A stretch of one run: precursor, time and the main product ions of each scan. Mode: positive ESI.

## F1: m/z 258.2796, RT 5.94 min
95.088 / 57
110.117 / 72
111.019 / 59
111.042 / 67
119.016 / 54
131.000 / 100
133.091 / 87
136.923 / 54
143.015 / 65
146.100 / 84
147.028 / 57
149.013 / 58
171.108 / 71
182.989 / 58
188.102 / 57
191.029 / 71
222.941 / 58
226.126 / 71

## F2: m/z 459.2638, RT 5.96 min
97.015 / 65
115.056 / 67
159.078 / 62
160.003 / 65
169.104 / 67
206.101 / 65
208.086 / 65
218.097 / 100
230.946 / 65
240.146 / 68
259.111 / 68
283.143 / 76
328.881 / 71
335.045 / 71
337.103 / 63
346.185 / 84
357.181 / 72
419.098 / 63

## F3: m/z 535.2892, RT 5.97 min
116.017 / 29
162.110 / 34
198.088 / 31
231.006 / 32
232.109 / 30
234.133 / 30
235.093 / 37
250.114 / 30
306.218 / 34
333.888 / 30
346.119 / 31
346.197 / 43
354.047 / 31
368.987 / 32
381.991 / 36
502.358 / 40
533.364 / 29
535.285 / 100

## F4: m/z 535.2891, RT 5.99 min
149.016 / 14
153.103 / 14
234.060 / 17
236.139 / 30
244.213 / 16
250.174 / 14
265.140 / 14
299.075 / 16
353.143 / 14
355.101 / 18
394.853 / 15
410.258 / 20
414.888 / 15
457.030 / 18
517.217 / 14
520.354 / 18
520.399 / 17
535.287 / 100

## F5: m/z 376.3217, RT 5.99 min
71.018 / 20
96.084 / 16
121.105 / 16
124.991 / 15
132.989 / 15
157.106 / 20
165.053 / 15
191.180 / 14
197.137 / 14
204.888 / 15
207.016 / 15
237.173 / 15
249.158 / 16
251.138 / 16
273.175 / 19
324.883 / 14
344.847 / 17
376.319 / 100

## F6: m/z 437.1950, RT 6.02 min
123.115 / 8
157.017 / 8
161.094 / 8
183.094 / 10
235.051 / 9
236.129 / 9
241.165 / 9
261.993 / 9
263.154 / 8
273.116 / 8
275.107 / 9
300.864 / 8
302.877 / 8
314.874 / 11
315.015 / 9
320.201 / 9
352.907 / 9
437.191 / 100

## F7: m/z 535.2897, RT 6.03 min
120.104 / 23
134.990 / 21
153.054 / 23
165.091 / 19
235.130 / 19
246.892 / 22
250.955 / 21
285.143 / 23
287.311 / 20
307.152 / 26
309.746 / 21
312.217 / 19
368.854 / 19
370.905 / 18
400.991 / 19
442.318 / 19
520.360 / 36
535.292 / 100

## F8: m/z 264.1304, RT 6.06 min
98.986 / 100
99.010 / 49
99.962 / 43
109.105 / 49
117.068 / 46
118.030 / 45
131.005 / 70
134.064 / 43
136.885 / 57
149.014 / 40
152.983 / 55
154.075 / 46
177.918 / 50
193.054 / 45
197.093 / 43
208.902 / 42
227.025 / 53
234.950 / 47

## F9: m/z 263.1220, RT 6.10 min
98.976 / 48
101.007 / 48
119.086 / 49
124.031 / 56
131.001 / 100
140.146 / 56
143.049 / 49
147.030 / 48
156.034 / 69
157.042 / 55
181.126 / 48
182.099 / 53
191.018 / 73
202.993 / 49
224.158 / 59
244.935 / 46
252.724 / 46
261.133 / 48

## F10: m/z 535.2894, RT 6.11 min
120.089 / 25
129.071 / 21
140.138 / 24
169.097 / 21
187.137 / 23
219.003 / 23
261.136 / 22
267.208 / 23
281.127 / 22
307.152 / 20
329.192 / 21
351.894 / 20
371.273 / 24
378.003 / 27
437.155 / 23
462.981 / 21
492.940 / 20
535.289 / 100

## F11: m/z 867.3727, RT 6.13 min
181.035 / 8
279.129 / 7
323.293 / 6
362.418 / 7
377.118 / 6
438.192 / 12
447.254 / 6
453.168 / 100
454.172 / 22
455.166 / 18
498.710 / 7
509.255 / 7
527.182 / 7
615.207 / 8
635.794 / 6
692.624 / 6
735.222 / 9
755.408 / 8

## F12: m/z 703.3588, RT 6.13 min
109.076 / 14
137.064 / 14
193.881 / 13
223.137 / 13
285.221 / 16
290.193 / 13
297.209 / 13
302.070 / 13
403.238 / 12
426.148 / 15
437.194 / 100
438.198 / 52
510.733 / 13
516.304 / 13
530.721 / 15
565.207 / 14
580.944 / 13
701.153 / 13

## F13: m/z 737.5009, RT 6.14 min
115.076 / 11
176.138 / 11
194.064 / 12
253.196 / 11
299.182 / 12
326.180 / 11
389.187 / 12
408.314 / 13
417.238 / 12
437.196 / 23
438.193 / 16
443.273 / 15
453.145 / 13
468.018 / 11
477.965 / 11
563.108 / 11
715.065 / 13
737.500 / 100

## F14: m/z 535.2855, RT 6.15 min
98.063 / 9
143.001 / 8
163.151 / 9
191.101 / 10
211.059 / 8
267.202 / 8
307.159 / 9
319.119 / 10
333.936 / 12
341.176 / 9
405.191 / 8
429.470 / 9
431.750 / 8
440.971 / 8
453.323 / 10
491.509 / 8
500.076 / 9
535.283 / 100

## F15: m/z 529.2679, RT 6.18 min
101.062 / 47
109.100 / 54
158.103 / 45
171.124 / 62
211.209 / 68
282.096 / 47
285.236 / 100
297.988 / 55
303.227 / 42
310.110 / 45
312.076 / 44
347.146 / 46
347.191 / 49
358.149 / 56
389.136 / 47
390.877 / 42
409.687 / 52
444.850 / 56

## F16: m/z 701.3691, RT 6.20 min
121.099 / 22
127.033 / 21
133.097 / 21
145.100 / 48
176.151 / 21
183.113 / 21
189.166 / 25
211.134 / 27
236.071 / 23
307.665 / 21
325.113 / 21
360.250 / 21
391.242 / 23
444.946 / 22
457.503 / 22
575.311 / 21
699.359 / 100
701.376 / 67

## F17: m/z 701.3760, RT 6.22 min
109.067 / 25
117.068 / 32
151.159 / 28
171.124 / 27
230.248 / 35
379.289 / 27
417.368 / 28
429.466 / 32
435.272 / 30
437.212 / 28
460.176 / 28
534.680 / 25
562.357 / 28
615.542 / 28
622.817 / 32
698.214 / 25
699.365 / 35
701.372 / 100

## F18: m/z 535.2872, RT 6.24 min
138.862 / 7
172.018 / 8
236.300 / 9
265.107 / 9
270.161 / 8
293.191 / 8
311.075 / 8
319.183 / 9
332.940 / 8
351.823 / 7
353.382 / 10
379.165 / 8
381.860 / 7
429.969 / 8
450.227 / 7
493.820 / 7
533.322 / 7
535.287 / 100

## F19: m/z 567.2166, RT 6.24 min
146.984 / 29
181.080 / 16
183.078 / 17
221.956 / 19
264.971 / 26
300.987 / 39
301.935 / 16
329.127 / 17
342.210 / 18
380.127 / 16
405.247 / 17
421.935 / 19
476.165 / 18
505.236 / 28
506.228 / 18
531.776 / 21
565.376 / 22
567.216 / 100

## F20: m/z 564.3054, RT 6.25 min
97.068 / 52
123.078 / 39
193.123 / 43
200.127 / 44
240.094 / 40
264.969 / 57
282.982 / 43
289.167 / 41
308.105 / 46
361.169 / 50
363.063 / 43
400.256 / 51
457.196 / 40
505.231 / 64
506.233 / 41
507.190 / 43
561.309 / 100
562.307 / 85

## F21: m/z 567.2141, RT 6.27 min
105.109 / 34
117.072 / 33
164.075 / 30
221.028 / 35
226.117 / 37
236.148 / 61
264.975 / 33
277.127 / 41
371.922 / 42
404.907 / 35
423.060 / 31
461.210 / 33
472.654 / 35
505.232 / 100
507.251 / 43
509.282 / 32
545.071 / 31
548.390 / 31

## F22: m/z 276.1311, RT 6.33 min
88.955 / 55
95.086 / 44
107.090 / 74
112.987 / 45
131.001 / 77
133.067 / 47
141.052 / 50
147.030 / 63
154.033 / 51
156.037 / 100
187.056 / 50
191.021 / 47
216.940 / 62
224.015 / 45
229.952 / 45
234.954 / 71
250.946 / 53
251.924 / 57

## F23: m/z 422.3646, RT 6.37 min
137.133 / 96
138.047 / 65
139.040 / 57
151.148 / 54
173.140 / 62
179.170 / 54
195.098 / 55
242.285 / 54
287.095 / 73
299.013 / 65
309.157 / 55
313.204 / 60
329.083 / 63
337.195 / 73
382.194 / 61
390.337 / 100
391.334 / 68
406.201 / 55

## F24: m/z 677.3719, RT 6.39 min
104.109 / 14
145.130 / 13
153.131 / 14
165.124 / 14
245.225 / 22
246.233 / 22
263.237 / 13
289.146 / 15
305.209 / 12
335.173 / 14
360.126 / 12
365.147 / 13
437.205 / 17
479.328 / 12
483.988 / 18
515.327 / 15
578.394 / 13
677.374 / 100

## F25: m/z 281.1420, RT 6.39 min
105.070 / 38
118.934 / 37
120.958 / 33
133.040 / 47
133.065 / 67
134.038 / 40
136.932 / 35
138.103 / 34
147.124 / 39
149.025 / 37
154.036 / 41
163.112 / 95
195.086 / 36
199.154 / 33
203.151 / 38
220.088 / 33
220.183 / 36
224.122 / 100

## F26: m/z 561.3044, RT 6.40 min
125.060 / 10
159.031 / 8
192.095 / 7
214.916 / 12
244.126 / 8
255.125 / 9
287.119 / 9
289.155 / 9
293.166 / 9
356.107 / 8
390.216 / 9
416.900 / 8
419.946 / 13
446.804 / 8
466.258 / 10
469.370 / 12
475.270 / 7
561.307 / 100

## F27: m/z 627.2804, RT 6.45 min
240.106 / 24
242.281 / 60
261.059 / 22
314.171 / 28
407.980 / 23
497.120 / 27
513.043 / 23
533.250 / 38
538.258 / 66
539.268 / 76
540.264 / 41
543.307 / 23
565.283 / 33
583.300 / 36
609.273 / 54
610.279 / 31
625.405 / 52
627.285 / 100

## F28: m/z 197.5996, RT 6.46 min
106.994 / 45
129.062 / 35
132.989 / 35
138.070 / 83
147.076 / 42
148.064 / 35
152.997 / 39
156.082 / 100
156.959 / 77
157.071 / 39
159.073 / 47
162.940 / 41
165.086 / 84
172.042 / 39
174.974 / 66
175.972 / 38
176.981 / 41
186.092 / 39

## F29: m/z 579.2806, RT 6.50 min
52.037 / 21
105.113 / 20
221.161 / 20
249.001 / 42
254.102 / 20
305.281 / 20
313.255 / 29
317.212 / 22
340.665 / 21
341.046 / 19
353.149 / 20
353.265 / 100
353.336 / 28
367.242 / 24
423.043 / 19
443.143 / 22
474.368 / 22
548.855 / 23

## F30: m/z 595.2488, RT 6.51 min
95.088 / 19
136.115 / 18
167.112 / 17
221.137 / 18
233.092 / 19
262.248 / 23
264.969 / 28
270.213 / 19
277.091 / 18
282.981 / 31
289.154 / 30
307.169 / 20
331.190 / 17
356.182 / 19
368.150 / 17
417.978 / 17
494.531 / 17
595.245 / 100

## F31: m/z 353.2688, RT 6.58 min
90.906 / 51
93.071 / 50
114.100 / 45
121.103 / 100
133.118 / 48
147.125 / 49
159.112 / 62
161.133 / 44
172.123 / 42
190.054 / 43
202.171 / 45
225.047 / 44
239.095 / 57
243.209 / 55
246.861 / 44
252.863 / 42
261.088 / 44
308.295 / 95

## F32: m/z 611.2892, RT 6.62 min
109.105 / 21
134.041 / 21
195.136 / 19
199.037 / 26
203.149 / 21
233.160 / 16
292.840 / 20
301.251 / 16
311.170 / 19
327.217 / 19
333.002 / 19
347.258 / 21
353.217 / 17
363.105 / 16
437.514 / 17
538.378 / 17
544.998 / 17
611.284 / 100

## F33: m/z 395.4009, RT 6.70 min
95.051 / 35
109.104 / 33
123.080 / 31
133.067 / 37
140.144 / 100
141.154 / 51
165.088 / 36
169.089 / 36
170.947 / 31
175.017 / 35
177.109 / 35
211.070 / 33
258.793 / 31
284.306 / 44
333.303 / 49
361.225 / 39
377.914 / 38
393.212 / 37

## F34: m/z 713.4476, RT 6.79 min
177.016 / 28
236.873 / 30
237.115 / 27
275.011 / 31
277.184 / 41
315.043 / 27
367.196 / 31
372.225 / 30
387.243 / 28
419.237 / 31
424.715 / 32
439.355 / 30
539.264 / 28
601.279 / 51
622.236 / 28
636.200 / 31
649.238 / 29
713.446 / 100

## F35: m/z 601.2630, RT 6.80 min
121.103 / 4
123.040 / 3
165.095 / 4
173.133 / 3
185.139 / 4
199.025 / 3
205.909 / 3
256.296 / 3
311.071 / 4
313.269 / 3
333.188 / 6
333.216 / 3
335.217 / 3
339.288 / 3
389.261 / 4
546.256 / 4
599.248 / 5
601.264 / 100

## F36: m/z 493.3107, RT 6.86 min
119.090 / 39
121.068 / 26
124.009 / 23
134.981 / 61
163.072 / 25
165.093 / 27
175.104 / 31
193.167 / 22
205.162 / 22
206.104 / 24
255.207 / 22
269.235 / 26
301.175 / 27
314.302 / 23
323.188 / 25
371.158 / 23
428.324 / 24
493.312 / 100

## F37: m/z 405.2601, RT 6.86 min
106.049 / 17
112.085 / 16
133.063 / 54
134.070 / 15
154.048 / 21
167.071 / 16
191.114 / 19
200.984 / 15
202.035 / 14
283.268 / 18
290.135 / 17
293.170 / 16
316.196 / 16
357.885 / 16
381.735 / 14
386.149 / 21
403.287 / 14
405.261 / 100

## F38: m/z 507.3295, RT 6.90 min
104.107 / 10
150.946 / 8
168.957 / 6
195.003 / 11
224.999 / 6
235.133 / 6
239.123 / 6
306.681 / 6
324.256 / 7
333.979 / 7
341.178 / 23
354.362 / 8
412.366 / 8
444.732 / 6
477.161 / 15
505.337 / 8
505.779 / 6
507.330 / 100

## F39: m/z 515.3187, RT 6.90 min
109.028 / 15
109.067 / 15
109.105 / 12
119.090 / 24
124.939 / 20
179.040 / 13
197.073 / 21
202.097 / 13
239.219 / 14
293.130 / 14
301.147 / 14
319.151 / 14
326.039 / 14
338.918 / 13
372.110 / 13
376.183 / 14
513.265 / 15
515.322 / 100

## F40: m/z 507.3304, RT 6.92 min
136.922 / 5
150.946 / 9
154.095 / 5
168.957 / 6
206.973 / 4
224.980 / 6
228.981 / 4
235.149 / 5
243.995 / 4
251.125 / 5
251.170 / 5
341.185 / 15
342.189 / 8
404.246 / 4
437.180 / 5
477.176 / 5
505.330 / 16
507.328 / 100

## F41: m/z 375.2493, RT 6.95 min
114.055 / 74
120.091 / 74
123.075 / 74
167.001 / 93
180.112 / 74
201.077 / 71
221.129 / 86
229.065 / 72
254.105 / 88
255.242 / 100
282.868 / 74
285.139 / 76
288.317 / 83
311.183 / 79
323.167 / 71
325.971 / 74
373.206 / 90
373.289 / 79

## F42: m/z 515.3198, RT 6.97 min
104.105 / 17
119.088 / 20
124.060 / 22
147.112 / 20
167.089 / 19
224.176 / 20
230.925 / 17
231.005 / 17
245.077 / 19
291.234 / 20
301.137 / 36
313.156 / 27
315.174 / 18
417.266 / 18
437.863 / 16
491.173 / 18
495.825 / 20
515.320 / 100

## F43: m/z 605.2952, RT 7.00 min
101.057 / 28
113.130 / 30
115.084 / 27
191.065 / 26
262.921 / 30
274.097 / 25
275.070 / 26
302.191 / 28
309.133 / 32
321.163 / 27
332.228 / 33
335.242 / 28
341.054 / 31
347.213 / 26
365.147 / 32
379.283 / 100
380.287 / 38
576.792 / 25

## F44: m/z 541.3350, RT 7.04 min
132.872 / 12
185.047 / 12
201.060 / 13
241.115 / 14
270.313 / 40
271.317 / 15
277.174 / 12
280.167 / 16
289.258 / 14
329.253 / 13
330.193 / 13
338.970 / 14
375.261 / 13
395.479 / 22
433.957 / 12
471.118 / 13
538.361 / 20
541.335 / 100

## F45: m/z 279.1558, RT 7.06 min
109.100 / 44
119.020 / 47
123.042 / 50
125.100 / 45
131.000 / 44
133.067 / 40
149.024 / 100
163.097 / 48
179.042 / 43
183.057 / 49
211.082 / 45
212.110 / 41
218.041 / 44
221.226 / 51
237.105 / 44
254.083 / 51
277.140 / 45
277.177 / 61

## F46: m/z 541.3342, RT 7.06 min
97.070 / 10
107.083 / 9
149.142 / 9
196.026 / 10
237.102 / 9
253.167 / 9
270.317 / 33
273.132 / 10
279.148 / 10
293.170 / 9
328.224 / 9
359.208 / 9
382.256 / 9
385.473 / 9
424.451 / 11
451.489 / 10
532.326 / 9
541.335 / 100

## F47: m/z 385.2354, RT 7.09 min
109.102 / 100
117.069 / 52
133.099 / 82
142.980 / 47
147.117 / 49
151.076 / 48
155.090 / 46
172.057 / 46
181.064 / 46
200.110 / 47
207.033 / 65
212.133 / 61
229.976 / 51
233.196 / 53
270.315 / 87
324.324 / 60
325.328 / 48
330.055 / 54

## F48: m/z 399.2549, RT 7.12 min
91.058 / 57
107.084 / 82
111.051 / 55
119.088 / 87
120.089 / 100
121.965 / 52
133.081 / 53
187.151 / 87
214.007 / 53
261.020 / 83
267.121 / 54
284.726 / 55
286.785 / 55
306.085 / 70
310.895 / 56
315.149 / 59
319.076 / 61
343.185 / 76

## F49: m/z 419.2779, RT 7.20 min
125.097 / 4
142.060 / 4
163.975 / 4
177.088 / 4
264.330 / 4
293.132 / 13
294.135 / 4
303.081 / 6
303.202 / 4
311.187 / 4
317.145 / 4
325.184 / 4
333.166 / 4
357.279 / 4
361.168 / 4
417.182 / 4
417.294 / 5
419.276 / 100

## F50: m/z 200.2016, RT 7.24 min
72.075 / 30
99.084 / 40
103.949 / 44
105.070 / 36
110.109 / 48
117.068 / 57
122.954 / 35
128.105 / 64
137.052 / 20
138.953 / 100
143.058 / 41
156.045 / 35
156.971 / 39
158.969 / 49
169.078 / 41
174.974 / 44
175.969 / 37
176.979 / 44

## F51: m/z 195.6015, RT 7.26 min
105.068 / 45
111.007 / 37
112.991 / 45
120.947 / 78
137.094 / 56
145.127 / 47
147.080 / 36
153.929 / 35
154.033 / 45
156.076 / 65
156.965 / 100
158.071 / 46
174.973 / 63
175.086 / 44
177.088 / 52
184.917 / 40
185.057 / 44
193.106 / 52

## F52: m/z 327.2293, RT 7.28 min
118.933 / 78
119.088 / 89
124.029 / 96
125.095 / 76
140.086 / 98
149.062 / 91
151.078 / 72
168.957 / 81
169.014 / 72
171.030 / 80
183.116 / 74
186.216 / 85
194.107 / 85
199.967 / 91
233.071 / 81
264.984 / 100
279.122 / 80
303.164 / 83

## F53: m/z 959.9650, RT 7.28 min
338.241 / 30
341.142 / 34
341.271 / 30
345.216 / 33
346.273 / 30
347.179 / 42
347.216 / 38
347.847 / 34
349.175 / 40
388.939 / 33
607.127 / 30
639.396 / 100
641.398 / 30
697.446 / 36
717.766 / 36
799.813 / 33
825.921 / 38
839.181 / 31

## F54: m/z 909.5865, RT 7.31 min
289.217 / 5
290.230 / 5
291.118 / 5
291.153 / 5
293.140 / 9
293.172 / 20
294.177 / 4
295.123 / 5
295.144 / 9
295.187 / 4
296.111 / 4
333.270 / 5
529.382 / 4
639.403 / 100
640.408 / 36
641.409 / 8
642.409 / 7
813.969 / 4

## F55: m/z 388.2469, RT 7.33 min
101.061 / 54
107.085 / 53
122.093 / 53
149.024 / 97
161.030 / 51
161.126 / 53
182.158 / 63
211.062 / 57
249.097 / 56
263.168 / 64
276.121 / 61
277.135 / 53
283.337 / 54
291.119 / 60
315.103 / 61
325.181 / 100
328.233 / 59
345.168 / 62

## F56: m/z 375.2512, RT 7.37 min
91.054 / 36
109.105 / 39
119.088 / 36
124.073 / 33
143.080 / 46
179.069 / 37
230.124 / 30
249.095 / 31
290.987 / 30
311.117 / 34
321.934 / 36
331.177 / 32
332.294 / 33
352.196 / 36
353.187 / 31
359.265 / 32
373.162 / 31
375.254 / 100

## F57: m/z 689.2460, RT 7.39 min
363.166 / 37
388.246 / 40
419.184 / 44
543.222 / 52
544.234 / 45
571.224 / 68
575.249 / 60
602.234 / 100
603.237 / 46
629.216 / 34
630.230 / 91
631.227 / 53
632.243 / 36
657.215 / 72
658.222 / 64
659.235 / 37
661.251 / 33
689.253 / 64

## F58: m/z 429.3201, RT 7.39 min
103.042 / 10
109.105 / 10
137.062 / 9
156.075 / 9
179.112 / 9
199.008 / 11
215.054 / 13
246.192 / 12
291.123 / 9
318.988 / 10
319.059 / 8
348.111 / 8
351.379 / 10
368.384 / 12
370.151 / 9
372.114 / 8
409.344 / 10
429.317 / 100

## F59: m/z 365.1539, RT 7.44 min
121.063 / 42
131.088 / 52
134.093 / 45
143.082 / 40
153.086 / 49
167.107 / 43
175.115 / 43
193.095 / 44
199.070 / 41
209.126 / 43
211.068 / 45
231.094 / 40
253.142 / 47
255.093 / 43
256.299 / 40
280.084 / 48
297.243 / 100
349.114 / 51

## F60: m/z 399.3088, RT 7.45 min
123.078 / 14
139.038 / 14
143.004 / 17
169.086 / 18
177.085 / 15
184.974 / 17
227.010 / 14
231.076 / 22
254.289 / 14
269.298 / 15
275.238 / 17
292.081 / 14
299.178 / 16
309.063 / 16
313.086 / 16
331.126 / 15
341.245 / 14
399.304 / 100

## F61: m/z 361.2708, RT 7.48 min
125.042 / 47
131.087 / 52
152.951 / 57
158.098 / 48
163.148 / 47
191.136 / 52
225.116 / 47
247.202 / 58
265.114 / 51
266.094 / 49
281.178 / 50
303.199 / 53
311.201 / 76
315.164 / 100
343.109 / 46
353.168 / 49
356.250 / 56
361.267 / 70

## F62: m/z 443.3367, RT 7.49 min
107.083 / 16
149.096 / 20
161.042 / 16
165.050 / 16
170.108 / 17
173.135 / 19
205.955 / 16
219.015 / 24
245.032 / 18
279.175 / 23
282.909 / 18
299.182 / 35
376.330 / 18
387.238 / 19
397.258 / 17
441.208 / 18
441.310 / 17
443.333 / 100

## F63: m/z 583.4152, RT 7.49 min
119.082 / 50
133.104 / 100
144.089 / 47
145.104 / 46
177.085 / 54
187.113 / 47
208.117 / 48
210.138 / 47
213.100 / 61
269.161 / 48
276.131 / 47
286.317 / 57
309.207 / 55
310.198 / 51
465.219 / 46
563.292 / 74
581.300 / 73
583.407 / 50

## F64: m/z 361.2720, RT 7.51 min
119.011 / 39
119.087 / 35
137.097 / 30
137.132 / 30
153.125 / 35
157.109 / 33
164.085 / 36
174.126 / 37
189.056 / 43
219.094 / 35
240.053 / 31
242.124 / 39
244.119 / 50
303.219 / 32
306.960 / 35
320.899 / 32
321.098 / 35
361.268 / 100

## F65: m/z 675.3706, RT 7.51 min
244.919 / 33
253.141 / 40
273.221 / 34
317.758 / 30
335.261 / 28
341.028 / 27
349.177 / 100
350.177 / 56
351.173 / 32
376.316 / 47
388.250 / 58
404.285 / 27
421.370 / 28
431.261 / 27
434.898 / 31
655.225 / 27
672.467 / 29
673.283 / 67

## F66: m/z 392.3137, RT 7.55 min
107.088 / 25
131.032 / 21
158.970 / 27
194.050 / 26
205.079 / 22
216.829 / 21
235.060 / 22
235.117 / 21
249.104 / 21
262.180 / 100
263.175 / 36
276.190 / 26
280.913 / 21
291.085 / 21
309.122 / 25
332.141 / 26
390.253 / 25
390.303 / 34

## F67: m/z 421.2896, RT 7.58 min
180.061 / 45
180.114 / 45
197.129 / 53
230.157 / 45
232.136 / 51
250.143 / 100
260.028 / 47
271.225 / 44
283.267 / 56
290.864 / 47
309.143 / 50
309.170 / 50
314.213 / 52
331.275 / 47
332.192 / 47
337.154 / 46
419.197 / 47
419.271 / 100

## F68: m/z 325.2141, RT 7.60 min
56.020 / 50
100.034 / 45
111.078 / 40
125.095 / 37
149.096 / 40
158.995 / 36
168.060 / 40
171.121 / 37
179.112 / 49
183.067 / 38
185.117 / 39
203.058 / 46
219.097 / 35
227.880 / 47
245.100 / 37
265.143 / 42
322.344 / 36
323.347 / 100

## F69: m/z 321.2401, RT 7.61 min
96.047 / 98
109.102 / 75
113.027 / 82
119.083 / 73
133.102 / 89
142.079 / 68
159.046 / 79
164.120 / 70
169.016 / 77
187.159 / 86
189.042 / 100
195.144 / 82
203.145 / 71
225.070 / 93
234.130 / 86
237.151 / 91
258.976 / 66
276.190 / 73

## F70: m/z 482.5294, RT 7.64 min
74.077 / 22
139.076 / 24
166.054 / 21
199.008 / 21
213.067 / 24
243.287 / 23
257.103 / 21
265.152 / 21
276.127 / 21
278.118 / 22
286.310 / 24
341.173 / 22
444.207 / 21
464.339 / 22
464.514 / 33
480.190 / 25
480.251 / 26
482.525 / 100

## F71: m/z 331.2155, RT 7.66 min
105.072 / 67
109.061 / 62
119.088 / 76
132.964 / 69
146.100 / 64
155.090 / 90
161.138 / 81
169.060 / 66
175.004 / 59
181.104 / 84
192.136 / 100
195.069 / 60
205.108 / 67
230.931 / 69
240.266 / 71
277.097 / 91
289.159 / 67
299.144 / 62

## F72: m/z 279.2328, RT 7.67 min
106.072 / 41
109.063 / 40
109.102 / 100
121.100 / 57
129.073 / 51
135.079 / 37
135.113 / 42
149.024 / 46
149.137 / 46
150.023 / 52
150.092 / 39
151.088 / 49
152.936 / 48
171.971 / 54
181.102 / 40
197.053 / 52
247.252 / 40
272.015 / 41

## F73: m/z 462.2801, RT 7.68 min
179.086 / 38
187.107 / 34
215.106 / 34
217.049 / 50
255.156 / 35
261.117 / 35
274.110 / 35
276.243 / 38
279.119 / 38
283.043 / 44
283.160 / 37
310.120 / 38
317.182 / 48
341.179 / 38
343.192 / 100
361.209 / 59
402.262 / 73
460.333 / 37

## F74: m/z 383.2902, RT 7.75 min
99.906 / 32
119.033 / 31
121.101 / 66
134.096 / 42
141.070 / 32
148.115 / 69
149.096 / 53
175.144 / 31
194.116 / 33
202.131 / 32
242.924 / 36
248.038 / 42
279.212 / 37
290.115 / 33
293.165 / 37
301.195 / 33
311.102 / 35
341.183 / 100

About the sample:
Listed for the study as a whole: Acropora, Porites
Acquired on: maXis
Transect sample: E
Extract: 70% methanol
Setting: Malden island
Material: coral or algae tissue disc
Method: maXis qTOF positive mode
Data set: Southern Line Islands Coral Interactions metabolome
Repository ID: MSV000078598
